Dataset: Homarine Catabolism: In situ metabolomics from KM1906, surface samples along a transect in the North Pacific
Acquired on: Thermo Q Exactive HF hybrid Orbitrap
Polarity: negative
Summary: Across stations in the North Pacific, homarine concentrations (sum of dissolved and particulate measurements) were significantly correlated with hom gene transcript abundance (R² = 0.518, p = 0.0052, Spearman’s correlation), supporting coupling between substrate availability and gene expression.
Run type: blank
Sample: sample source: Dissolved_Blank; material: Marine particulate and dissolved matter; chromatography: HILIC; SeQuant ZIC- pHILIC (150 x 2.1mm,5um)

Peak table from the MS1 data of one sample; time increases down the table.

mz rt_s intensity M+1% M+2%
246.930 715 7.9e4 - -
122.967 716 2.8e5 - -
145.051 716 2.4e5 - -
144.975 716 1.8e5 - -
148.051 716 1.5e5 - -
254.907 717 8.8e4 - -
117.928 717 4.3e4 - -
184.968 717 1.1e5 - -
370.869 717 1.0e5 - -
89.023 718 7.3e4 - -
334.897 720 1.0e5 - -
190.930 721 8.2e4 - -
356.862 721 6.4e4 - -
135.944 722 1.5e5 - -
256.237 722 8.9e4 - -
61.037 722 7.8e4 - -
414.877 722 6.2e4 - -
61.001 723 3.2e5 - -
229.018 723 1.9e5 - -
334.881 723 6.3e4 - -
117.018 723 5.8e4 - -
176.929 724 1.4e5 - -
246.930 724 1.0e5 - -
74.993 724 9.0e4 - -
137.940 724 7.0e4 - -
118.040 724 5.1e4 - -
121.051 725 1.2e5 - -
65.013 726 2.3e5 - -
145.051 726 1.9e5 - -
68.013 726 1.1e5 - -
222.927 726 9.4e4 - -
122.035 726 7.5e4 - -
436.858 726 6.0e4 - -
122.024 727 3.0e5 - -
300.905 727 2.3e5 - -
195.939 729 1.2e5 - -
298.914 730 1.0e5 - -
268.908 730 7.8e4 - -
208.025 730 6.9e4 - -
199.170 731 8.5e4 - -
61.017 732 2.9e5 - -
211.912 732 2.3e5 - -
105.045 732 8.2e4 - -
222.915 733 2.9e5 - -
61.036 733 1.2e5 - -
157.012 733 6.9e4 - -
129.055 733 4.9e4 - -
123.987 733 4.2e4 - -
262.908 734 2.0e5 - -
178.962 734 8.6e4 - -
140.965 734 7.0e4 - -
320.896 734 5.7e4 - -
133.051 734 4.5e4 - -
147.029 735 1.0e5 - -
370.869 735 8.9e4 - -
406.869 735 6.1e4 - -
268.925 735 5.7e4 - -
200.945 737 8.8e4 - -
332.885 737 7.2e4 - -
121.051 737 6.5e4 - -
115.003 737 4.9e4 - -
211.067 737 4.9e4 - -
256.237 738 1.0e5 - -
132.029 738 8.2e4 - -
94.029 738 4.8e4 - -
124.009 739 5.3e4 - -
116.960 739 4.3e4 - -
88.003 740 6.6e4 - -
212.016 741 1.3e5 - -
227.071 741 1.1e5 - -
283.630 741 7.4e4 - -
193.014 742 6.3e4 - -
431.089 743 6.6e4 - -
121.043 744 2.0e5 - -
129.018 744 5.1e4 - -
481.097 745 2.5e5 - -
171.139 745 9.9e4 - -
389.127 745 6.7e4 - -
397.114 746 1.7e5 - -
473.084 746 9.4e4 - -
374.128 747 1.4e5 - -
729.289 747 9.8e4 - -
459.114 748 2.2e5 - -
415.125 748 1.1e5 - -
707.307 749 9.0e4 - -
415.141 749 5.4e4 - -
355.154 750 1.3e5 - -
235.122 750 9.2e4 - -
503.078 750 6.2e4 - -
120.037 751 1.2e5 - -
72.992 751 5.2e4 - -
61.027 752 5.9e4 - -
122.047 753 2.7e5 - -
145.051 753 1.6e5 - -
101.023 753 1.2e5 - -
136.051 753 9.2e4 - -
81.045 753 5.3e4 - -
77.054 754 2.9e5 - -
74.024 754 7.7e4 - -
375.119 754 6.8e4 - -
93.017 754 4.3e4 - -
102.027 755 9.4e4 - -
61.037 755 7.8e4 - -
123.048 755 7.1e4 - -
232.025 755 5.9e4 - -
61.036 756 9.6e4 - -
147.029 756 9.3e4 - -
157.012 756 8.9e4 - -
87.008 756 5.2e4 - -
88.003 758 7.3e4 - -
94.029 758 1.5e5 - -
227.067 758 1.0e5 - -
130.040 759 1.5e5 - -
146.097 759 7.4e4 - -
206.163 759 5.9e4 - -
182.009 760 2.3e5 - -
61.002 760 1.6e5 - -
122.024 760 1.1e5 - -
181.014 760 8.2e4 - -
256.915 760 6.5e4 - -
112.998 760 5.2e4 - -
338.956 761 5.8e4 - -
211.913 762 3.3e5 - -
212.235 762 1.9e5 - -
232.991 762 1.8e5 - -
298.963 762 1.4e5 - -
235.122 762 9.1e4 - -
91.021 763 3.4e5 - -
138.019 763 1.8e5 - -
212.240 763 1.7e5 - -
118.040 763 1.3e5 - -
170.009 763 1.1e5 - -
90.009 763 8.7e4 - -
134.960 763 7.9e4 - -
328.879 763 6.5e4 - -
145.013 763 5.6e4 - -
124.077 763 4.0e4 - -
173.011 764 7.1e4 - -
61.037 765 6.4e4 - -
82.029 766 1.3e5 - -
212.018 768 1.3e5 - -
74.993 768 9.3e4 - -
140.965 768 6.8e4 - -
143.071 768 5.7e4 - -
145.051 769 3.3e5 - -
92.024 769 2.5e5 - -
136.051 769 2.4e5 - -
65.013 769 2.1e5 - -
68.013 769 2.1e5 - -
134.035 769 1.9e5 - -
82.040 769 1.8e5 - -
148.051 769 1.6e5 - -
81.045 769 1.6e5 - -
163.062 769 1.5e5 - -
110.035 769 1.0e5 - -
322.887 769 9.7e4 - -
111.019 769 8.6e4 - -
97.040 769 7.6e4 - -
137.035 769 7.2e4 - -
195.939 770 6.7e4 - -
88.003 770 6.2e4 - -
178.963 771 6.3e4 - -
138.066 772 6.7e4 - -
140.977 773 5.3e4 - -
95.024 774 7.3e4 - -
294.904 775 2.0e5 - -
180.958 775 1.1e5 - -
107.043 775 9.5e4 - -
94.992 775 5.4e4 - -
216.922 776 1.0e5 - -
206.950 776 7.1e4 - -
436.859 776 6.7e4 - -
176.929 777 9.3e4 - -
246.930 777 7.3e4 - -
103.003 778 1.5e5 - -
96.959 778 7.8e4 - -
63.961 778 5.9e4 - -
200.945 779 7.1e4 - -
114.019 779 4.4e4 - -
61.001 780 2.7e5 - -
206.009 780 1.4e5 - -
336.899 781 1.8e5 - -
212.019 781 1.3e5 - -
328.879 781 1.2e5 - -
95.975 781 8.1e4 - -
133.013 782 1.5e5 - -
334.897 782 9.9e4 - -
162.019 782 7.3e4 - -
268.925 782 6.0e4 - -
80.011 783 1.7e5 - -
204.913 783 1.2e5 - -
88.003 784 6.8e4 - -
312.900 784 5.9e4 - -
184.968 785 1.4e5 - -
196.936 785 7.0e4 - -
61.017 786 3.4e5 - -
129.055 786 8.9e4 - -
78.966 786 7.0e4 - -
186.078 786 6.8e4 - -
71.013 786 4.7e4 - -
150.067 787 9.2e4 - -
171.067 788 1.3e5 - -
140.965 788 8.2e4 - -
159.067 788 8.1e4 - -
110.035 788 6.3e4 - -
121.029 789 2.2e5 - -
195.939 789 6.2e4 - -
206.163 789 5.3e4 - -
420.855 789 5.3e4 - -
200.944 790 5.1e4 - -
123.986 790 3.9e4 - -
133.013 791 3.1e5 - -
134.960 792 4.8e4 - -
115.003 793 9.1e4 - -
176.929 794 7.6e4 - -
196.935 794 7.4e4 - -
133.051 795 8.0e4 - -
198.954 796 8.8e4 - -
61.036 796 7.5e4 - -
311.902 796 5.3e4 - -
436.859 797 8.0e4 - -
212.235 798 3.4e5 - -
87.044 798 2.0e5 - -
212.133 798 1.6e5 - -
235.122 798 8.0e4 - -
63.961 798 5.6e4 - -
121.040 799 6.7e4 - -
131.036 800 2.4e5 - -
118.040 800 1.8e5 - -
148.051 800 1.7e5 - -
163.062 800 1.7e5 - -
227.065 800 1.2e5 - -
186.078 800 1.0e5 - -
95.024 800 1.0e5 - -
182.017 800 9.6e4 - -
137.024 800 2.9e5 - -
82.029 800 1.4e5 - -
124.051 800 1.0e5 - -
256.237 800 9.1e4 - -
147.067 800 7.9e4 - -
268.925 800 6.4e4 - -
82.960 801 4.8e4 - -
208.025 802 1.6e5 - -
74.024 802 8.2e4 - -
112.998 802 7.1e4 - -
93.034 803 3.4e5 - -
140.977 804 6.6e4 - -
157.012 805 8.9e4 - -
61.001 808 2.4e5 - -
212.018 808 1.7e5 - -
77.969 808 7.4e4 - -
206.950 808 5.1e4 - -
91.980 808 4.7e4 - -
136.051 809 3.1e5 - -
134.035 809 2.1e5 - -
130.040 809 2.1e5 - -
157.051 809 1.8e5 - -
212.240 809 1.2e5 - -
89.023 809 1.1e5 - -
93.008 809 7.5e4 - -
198.968 809 7.3e4 - -
87.008 810 7.4e4 - -
117.018 811 6.8e4 - -
312.900 811 5.3e4 - -
95.024 812 1.1e5 - -
135.035 812 8.7e4 - -
146.097 813 8.0e4 - -
246.930 813 7.4e4 - -
61.036 813 7.3e4 - -
92.050 814 2.3e5 - -
212.131 815 1.3e5 - -
171.139 815 8.7e4 - -
131.036 816 2.3e5 - -
171.067 816 2.2e5 - -
122.035 816 2.2e5 - -
150.067 816 1.9e5 - -
123.056 816 1.8e5 - -
159.067 816 1.5e5 - -
162.067 816 1.3e5 - -
65.997 816 1.1e5 - -
110.035 816 1.0e5 - -
137.035 816 7.5e4 - -
122.967 817 2.9e5 - -
88.003 817 8.9e4 - -
91.980 818 5.1e4 - -
68.013 819 2.0e5 - -
82.029 820 2.1e5 - -
74.993 820 7.6e4 - -
196.936 820 6.3e4 - -
257.925 820 4.7e4 - -
166.957 821 2.3e5 - -
206.950 821 6.2e4 - -
215.083 821 5.5e4 - -
99.019 822 5.6e4 - -
85.028 823 8.3e4 - -
94.029 823 7.7e4 - -
276.932 824 1.0e5 - -
93.008 824 8.5e4 - -
322.887 824 7.2e4 - -
65.013 825 2.6e5 - -
92.024 825 2.2e5 - -
97.040 825 9.6e4 - -
182.009 825 9.2e4 - -
212.240 825 6.9e4 - -
87.008 825 6.3e4 - -
268.925 825 5.7e4 - -
61.001 826 3.2e5 - -
116.034 826 6.5e4 - -
358.881 827 1.2e5 - -
398.874 827 8.5e4 - -
117.018 827 7.0e4 - -
224.020 828 9.1e4 - -
206.010 828 7.9e4 - -
140.965 829 8.3e4 - -
176.929 829 6.8e4 - -
61.027 829 6.4e4 - -
436.859 830 6.9e4 - -
145.051 831 3.2e5 - -
65.013 831 3.1e5 - -
92.024 831 2.9e5 - -
148.051 831 2.7e5 - -
136.051 831 2.7e5 - -
121.051 831 2.2e5 - -
163.062 831 2.1e5 - -
120.056 831 2.1e5 - -
105.045 831 2.0e5 - -
131.035 831 2.0e5 - -
208.025 831 1.9e5 - -
122.035 831 1.9e5 - -
81.045 831 1.8e5 - -
130.040 831 1.5e5 - -
159.067 831 1.5e5 - -
111.055 831 1.5e5 - -
118.040 831 1.5e5 - -
171.067 831 1.4e5 - -
95.024 831 1.4e5 - -
124.051 831 1.3e5 - -
157.051 831 1.3e5 - -
175.062 831 1.3e5 - -
133.051 831 1.2e5 - -
212.133 831 1.2e5 - -
189.078 831 1.2e5 - -
90.009 831 1.1e5 - -
147.067 831 1.0e5 - -
114.019 831 9.7e4 - -
162.067 831 9.2e4 - -
146.072 831 8.7e4 - -
61.036 831 7.2e4 - -
202.073 831 7.2e4 - -
160.051 831 6.8e4 - -
137.035 831 5.1e4 - -
96.056 831 3.9e4 - -
186.078 832 1.1e5 - -
93.008 832 8.3e4 - -
95.975 833 7.5e4 - -
78.966 833 6.7e4 - -
244.906 833 6.7e4 - -
140.977 833 4.8e4 - -
149.046 834 7.4e4 - -
268.925 834 5.9e4 - -
196.936 834 5.4e4 - -
164.035 835 8.3e4 - -
195.939 835 5.9e4 - -
156.996 835 5.2e4 - -
149.008 836 2.2e5 - -
235.122 836 7.8e4 - -
151.039 836 6.0e4 - -
201.985 836 5.4e4 - -
452.930 837 1.0e5 - -
112.998 838 6.8e4 - -
328.934 838 6.3e4 - -
220.936 838 5.2e4 - -
177.078 839 8.6e4 - -
121.044 839 4.7e4 - -
360.889 839 3.7e4 - -
374.952 840 2.5e5 - -
222.968 840 2.3e5 - -
298.914 840 1.6e5 - -
143.071 840 5.4e4 - -
99.989 841 2.2e5 - -
212.132 841 1.3e5 - -
93.017 841 4.4e4 - -
262.961 842 1.4e5 - -
322.886 842 7.3e4 - -
155.988 842 6.7e4 - -
87.008 842 5.3e4 - -
124.069 842 3.5e4 - -
171.139 843 7.2e4 - -
163.062 844 1.8e5 - -
107.024 844 1.2e5 - -
182.009 844 8.6e4 - -
172.007 847 4.1e4 - -
145.051 848 2.8e5 - -
258.922 848 1.8e5 - -
82.040 848 1.7e5 - -
186.078 848 1.1e5 - -
95.024 848 1.0e5 - -
111.055 848 1.0e5 - -
138.067 848 9.5e4 - -
94.992 848 7.7e4 - -
